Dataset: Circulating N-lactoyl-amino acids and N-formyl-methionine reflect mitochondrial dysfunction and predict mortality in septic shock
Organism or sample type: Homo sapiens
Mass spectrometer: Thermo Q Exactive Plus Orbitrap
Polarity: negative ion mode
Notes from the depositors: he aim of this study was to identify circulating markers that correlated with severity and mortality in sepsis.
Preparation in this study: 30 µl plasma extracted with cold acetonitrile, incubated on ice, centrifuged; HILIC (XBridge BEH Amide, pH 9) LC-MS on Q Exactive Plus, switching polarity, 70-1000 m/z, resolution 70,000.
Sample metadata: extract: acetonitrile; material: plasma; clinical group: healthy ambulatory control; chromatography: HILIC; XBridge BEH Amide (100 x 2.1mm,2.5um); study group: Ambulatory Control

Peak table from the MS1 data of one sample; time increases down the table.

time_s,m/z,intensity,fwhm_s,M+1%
333,175.011,3.3e5,7,-
333,244.994,3.0e5,5,-
333,326.940,2.7e5,5,-
333,484.938,2.6e5,6,-
333,416.005,2.6e5,5,-
333,612.972,2.5e5,5,-
333,89.038,2.5e5,5,-
333,424.917,2.5e5,5,-
333,274.124,2.4e5,10,-
333,158.982,2.2e5,14,-
333,323.930,2.0e5,5,-
333,535.915,1.9e5,5,-
333,159.998,1.9e5,14,-
333,486.955,1.5e5,5,-
333,241.984,1.5e5,6,-
333,119.045,1.5e5,7,-
333,481.928,1.3e5,5,-
333,412.908,1.2e5,10,-
333,522.893,1.2e5,5,-
333,122.960,1.2e5,10,-
333,411.913,1.0e5,12,-
333,375.009,9.4e4,14,-
333,159.055,9.0e4,12,-
333,239.950,7.7e4,9,-
334,257.066,1.0e6,5,-
334,83.025,8.3e5,9,-
334,168.078,8.1e5,10,-
334,423.994,6.5e5,6,-
334,326.016,5.9e5,6,-
334,266.055,3.9e5,7,-
334,263.095,3.7e5,5,-
334,260.084,2.5e5,5,-
334,265.995,2.4e5,6,-
334,172.001,2.2e5,12,-
334,219.038,1.9e5,7,-
334,159.077,1.6e5,5,-
334,143.071,7.7e4,10,-
334,256.236,6.1e4,12,-
335,156.924,8.6e5,5,-
335,168.018,2.8e5,6,-
335,280.037,1.6e5,6,-
335,258.945,7.4e4,15,-
336,248.000,1.0e6,5,-
336,201.124,5.3e5,6,-
336,394.878,3.9e5,15,-
336,311.098,3.0e5,5,-
336,238.093,2.9e5,7,-
336,156.974,2.0e5,15,-
336,221.030,1.6e5,5,-
336,469.097,1.5e5,5,-
336,644.800,7.7e4,6,-
336,263.017,6.9e4,5,-
336,293.176,4.2e4,8,-
337,179.038,8.5e5,6,-
337,105.019,7.0e5,3,-
337,271.070,5.7e5,5,-
337,252.892,4.5e5,9,-
337,286.060,3.2e5,6,-
337,196.926,1.9e5,9,-
337,265.075,1.6e5,8,-
337,244.113,1.5e5,16,-
337,177.040,1.3e5,6,-
337,448.847,1.2e5,17,-
337,215.015,1.1e5,9,-
337,117.056,8.4e4,7,-
337,147.947,6.2e4,6,-
337,77.016,4.8e4,7,-
338,155.046,2.5e5,6,-
338,314.005,2.4e5,5,-
338,411.982,2.2e5,5,-
338,350.869,1.9e5,9,-
338,157.062,1.9e5,7,-
338,199.012,1.6e5,5,-
338,214.960,1.5e5,5,-
338,211.075,1.2e5,8,-
338,287.076,1.1e5,5,-
338,394.859,1.1e5,19,-
338,430.156,1.1e5,3,-
338,184.073,1.0e5,7,-
338,254.891,7.8e4,19,-
338,134.047,7.0e4,7,-
338,126.020,5.3e4,7,-
340,174.017,8.3e5,5,-
340,199.001,7.7e5,5,-
340,147.030,7.3e5,8,-
340,327.152,6.4e5,6,-
340,318.096,5.7e5,5,-
340,253.984,4.9e5,5,-
340,94.981,3.9e5,6,-
340,212.160,3.9e5,5,-
340,203.104,3.0e5,5,-
340,119.048,2.7e5,5,-
340,351.961,2.3e5,5,-
340,296.978,1.4e5,5,-
340,296.882,1.2e5,8,-
340,111.009,1.1e5,7,-
340,112.986,9.4e4,8,-
340,114.936,7.8e4,6,-
340,106.041,6.7e4,7,-
340,132.020,5.4e4,6,-
341,117.019,4.9e5,5,-
341,75.009,3.7e5,15,-
341,236.861,3.3e5,6,-
341,163.025,1.7e5,6,-
341,95.986,1.7e5,8,-
341,334.838,1.4e5,6,-
341,159.066,1.0e5,6,-
341,238.859,7.9e4,6,-
341,84.009,6.9e4,7,-
341,283.264,6.5e4,6,-
342,182.032,1.0e6,10,-
342,132.067,5.8e5,5,-
343,336.971,7.5e5,5,-
343,254.053,1.7e5,5,-
344,672.971,7.9e5,7,-
344,590.967,7.0e5,8,-
344,524.996,4.9e5,5,-
344,70.339,4.0e5,10,-
344,337.060,3.8e5,7,-
344,419.063,3.7e5,9,-
344,252.046,3.6e5,6,-
344,196.020,3.5e5,5,-
344,528.066,3.4e5,7,-
344,118.969,2.9e5,8,-
345,566.043,1.0e6,6,-
345,650.053,8.1e5,5,-
345,648.046,6.8e5,5,-
345,732.055,6.0e5,3,-
345,813.016,5.6e5,6,-
345,416.053,4.4e5,8,-
345,444.036,2.9e5,6,-
345,374.014,2.0e5,7,-
345,278.024,1.8e5,5,-
345,606.999,1.7e5,6,-
347,223.009,1.0e6,34,-
347,141.040,9.6e5,6,-
347,223.011,8.2e5,29,-
347,127.997,6.3e5,13,-
347,141.031,5.5e5,9,-
347,334.049,4.9e5,6,-
347,836.976,4.2e5,7,-
347,705.985,2.5e5,6,-
347,746.986,2.5e5,11,-
347,927.968,2.1e5,9,-
347,823.009,1.8e5,11,-
348,116.972,7.6e5,36,-
348,768.021,5.7e5,9,68
348,537.017,5.0e5,23,-
348,657.499,4.6e5,17,-
348,664.984,4.3e5,8,-
348,308.031,4.2e5,36,-
348,754.973,3.8e5,10,-
348,809.524,2.5e5,8,-
348,265.017,2.3e5,8,-
348,879.546,2.3e5,10,-
348,73.002,2.1e5,5,-
348,686.519,1.8e5,10,-
349,985.008,9.9e5,15,-
349,70.340,8.3e5,14,-
349,862.004,6.3e5,7,-
349,155.033,4.6e5,34,-
349,686.018,4.5e5,11,-
349,79.451,4.2e5,10,-
349,850.023,3.7e5,17,-
349,891.025,3.6e5,13,-
349,97.027,3.1e5,13,-
349,932.026,3.0e5,7,-
349,727.521,2.8e5,9,-
349,619.020,2.6e5,16,-
349,345.027,2.3e5,14,-
349,140.009,2.2e5,10,-
349,70.451,1.5e5,7,-
350,135.030,9.1e5,6,-
350,727.019,7.6e5,7,-
350,305.000,5.2e5,34,-
350,305.200,4.9e5,11,-
350,880.048,4.6e5,18,39
350,311.000,3.7e5,5,-
350,387.279,2.6e5,11,-
350,616.019,2.2e5,32,-
350,918.979,2.0e5,10,-
351,125.005,9.6e5,34,-
351,455.014,7.5e5,33,-
351,223.029,6.8e5,34,-
351,117.019,6.0e5,3,-
351,468.995,5.4e5,32,-
351,121.044,4.7e5,3,-
351,821.504,2.9e5,8,-
351,699.000,2.5e5,13,-
351,676.964,2.2e5,9,-
351,73.002,1.8e5,24,-
351,117.259,1.7e5,18,-
351,362.981,1.7e5,21,-
351,691.193,1.5e5,25,-
352,131.035,6.6e5,6,-
352,472.037,4.6e5,20,-
352,223.131,4.1e5,30,-
352,494.995,2.5e5,14,-
352,141.934,2.4e5,14,-
353,495.056,7.5e5,6,-
353,210.050,5.7e5,5,-
353,141.032,4.8e5,24,-
353,534.017,3.9e5,21,-
353,883.088,3.0e5,6,-
353,799.046,2.0e5,17,-
353,140.108,1.9e5,14,-
355,801.086,9.2e5,6,-
355,128.035,8.4e5,7,-
355,577.059,6.7e5,5,-
355,825.047,4.3e5,5,-
355,809.022,3.9e5,17,-
356,141.029,7.5e5,23,-
356,258.047,4.8e5,7,-
356,920.046,4.6e5,9,-
356,422.054,3.5e5,7,-
356,176.044,2.5e5,9,-
356,185.043,2.3e5,15,-
356,223.058,1.5e5,26,-
357,209.004,8.7e5,34,-
357,318.069,6.3e5,7,-
357,340.050,3.7e5,6,-
357,400.071,2.9e5,10,-
357,108.007,1.8e5,36,-
357,292.003,1.7e5,9,-
358,517.060,9.5e5,6,-
358,514.051,6.6e5,5,-
358,596.054,4.5e5,6,-
358,681.067,2.9e5,5,-
358,293.034,2.6e5,5,-
358,763.964,1.5e5,6,-
358,616.998,1.4e5,9,-
359,179.056,9.8e5,11,-
359,295.052,6.9e5,7,-
359,599.064,4.3e5,7,-
359,208.020,3.7e5,7,-
359,211.030,2.8e5,8,-
359,541.061,2.3e5,5,-
359,114.019,2.1e5,28,-
360,377.055,5.6e5,7,-
360,113.036,3.2e5,6,-
360,86.025,1.3e5,9,-
361,459.058,3.6e5,6,-
361,91.030,1.2e5,8,-
361,87.045,9.5e4,5,-
363,140.963,9.6e5,9,-
363,193.035,5.4e5,6,-
363,329.987,1.9e5,14,-
363,280.979,1.8e5,20,-
364,429.023,3.0e5,18,-
364,142.014,2.2e5,21,-
364,305.083,1.8e5,23,-
364,140.983,1.7e5,5,-
365,141.028,9.9e5,34,-
365,578.093,9.1e5,7,-
365,332.034,5.9e5,5,-
365,228.049,5.9e5,5,-
365,290.073,4.5e5,5,-
365,208.070,3.6e5,6,-
365,454.080,2.3e5,5,-
365,71.014,1.8e5,20,-
366,420.098,9.5e5,5,-
366,368.977,6.3e5,25,-
366,502.101,5.5e5,5,-
366,233.065,3.2e5,5,-
366,584.104,3.1e5,6,-
366,660.096,3.0e5,5,-
366,118.041,2.2e5,20,-
366,95.025,1.5e5,9,-
366,94.981,1.2e5,13,-
368,133.014,2.7e5,6,-
368,386.769,1.8e5,8,-
368,96.009,1.8e5,46,-
368,126.006,1.5e5,20,-
368,371.015,1.5e5,7,-
369,532.983,9.6e5,24,-
369,740.003,9.5e5,10,23
369,762.960,8.6e5,11,-
369,450.980,6.8e5,18,-
369,141.042,6.4e5,22,-
369,647.972,4.1e5,11,-
369,856.945,3.7e5,16,-
369,782.956,2.4e5,9,-
369,967.967,2.3e5,13,-
369,768.521,2.0e5,8,-
369,493.009,1.6e5,8,-
369,82.114,1.5e5,32,-
371,961.046,1.0e6,9,32
371,688.974,7.1e5,5,-
371,778.992,6.7e5,14,-
371,575.495,5.2e5,10,-
371,100.010,4.7e5,16,-
371,628.477,3.8e5,9,50
371,553.013,3.7e5,33,-
371,606.970,3.6e5,16,44
371,128.005,2.8e5,34,-
371,821.504,2.2e5,8,-
371,140.009,2.1e5,18,-
371,278.986,2.0e5,10,-
371,681.961,1.8e5,20,-
371,797.541,1.8e5,9,-
371,272.012,1.3e5,11,-
372,387.047,9.4e5,10,-
372,657.498,6.7e5,9,-
372,698.500,5.4e5,9,-
372,850.023,4.5e5,8,-
372,390.034,4.0e5,9,-
372,635.992,3.5e5,9,-
372,885.963,3.5e5,10,56
372,305.204,3.2e5,14,-
372,222.910,3.1e5,10,-
372,386.774,2.0e5,6,-
372,117.259,1.5e5,8,-
372,698.998,1.5e5,8,-
373,809.022,4.6e5,8,60
373,79.451,3.9e5,9,-
373,838.042,3.9e5,8,-
373,955.987,3.8e5,8,-
373,833.485,3.7e5,9,-
373,729.975,3.6e5,8,-
373,914.985,3.4e5,11,-
373,81.991,3.4e5,28,-
373,884.956,3.0e5,15,-
373,804.463,2.9e5,8,-
373,645.017,2.8e5,7,-
373,565.969,2.6e5,15,-
373,845.465,2.4e5,10,129
373,554.040,2.4e5,8,-
373,932.026,2.1e5,7,-
373,891.526,2.0e5,6,-
373,328.000,1.7e5,17,-
373,247.985,1.5e5,24,-
373,88.563,1.2e5,8,-
374,985.008,9.4e5,9,30
374,780.000,9.2e5,9,-
374,768.020,6.8e5,8,-
374,127.997,6.2e5,22,-
374,533.991,5.8e5,10,-
374,727.019,5.3e5,7,-
374,862.002,5.2e5,8,-
374,873.984,4.7e5,9,-
374,545.973,4.6e5,9,-
374,76.257,4.3e5,34,-
374,792.483,4.3e5,7,-
374,386.993,3.7e5,31,-
374,304.847,3.3e5,18,-
374,96.759,3.2e5,9,-
374,802.953,3.1e5,8,-
374,304.995,3.0e5,31,-
374,576.998,2.7e5,32,-
374,79.450,1.7e5,11,-
374,862.504,1.5e5,5,-
374,101.011,1.4e5,14,-
374,74.025,1.3e5,7,-
375,791.982,1.0e6,8,-
375,680.957,9.1e5,10,-
375,696.989,8.2e5,23,-
375,832.983,8.1e5,8,-
375,70.340,7.7e5,9,-
375,387.006,7.6e5,16,-
375,469.064,6.7e5,32,-
375,616.497,6.3e5,8,66
375,594.989,5.6e5,13,-
375,710.480,5.3e5,8,-
375,860.995,5.2e5,9,-
375,721.959,5.0e5,11,-
375,739.502,4.3e5,9,-
375,553.988,3.7e5,14,-
375,780.502,3.7e5,11,-
375,113.993,3.4e5,15,-
375,469.001,3.4e5,7,-
375,897.508,3.2e5,9,-
375,140.109,3.1e5,6,-
375,73.002,3.0e5,7,-
375,141.934,3.0e5,8,-
375,774.941,2.0e5,11,-
375,751.983,1.9e5,7,-
376,598.954,5.4e5,7,-
376,413.170,3.7e5,6,-
376,106.986,3.3e5,15,-
376,639.956,3.0e5,20,-
378,140.963,9.5e5,5,-
378,663.047,6.1e5,3,-
378,401.130,4.1e5,6,-
378,769.011,3.4e5,3,-
378,516.951,2.4e5,13,-
378,71.014,2.3e5,18,-
379,94.981,1.0e6,7,-
379,693.059,8.1e5,3,-
379,174.088,7.5e5,5,-
379,87.009,7.4e5,13,-
379,104.036,7.1e5,12,-
379,131.046,5.5e5,9,-
379,131.083,4.8e5,5,-
379,539.033,3.2e5,5,-
379,117.017,2.6e5,5,-
379,163.025,2.1e5,13,-
379,113.024,2.0e5,17,-
379,127.051,1.8e5,5,-
379,523.002,1.6e5,5,-
379,253.032,1.4e5,3,-
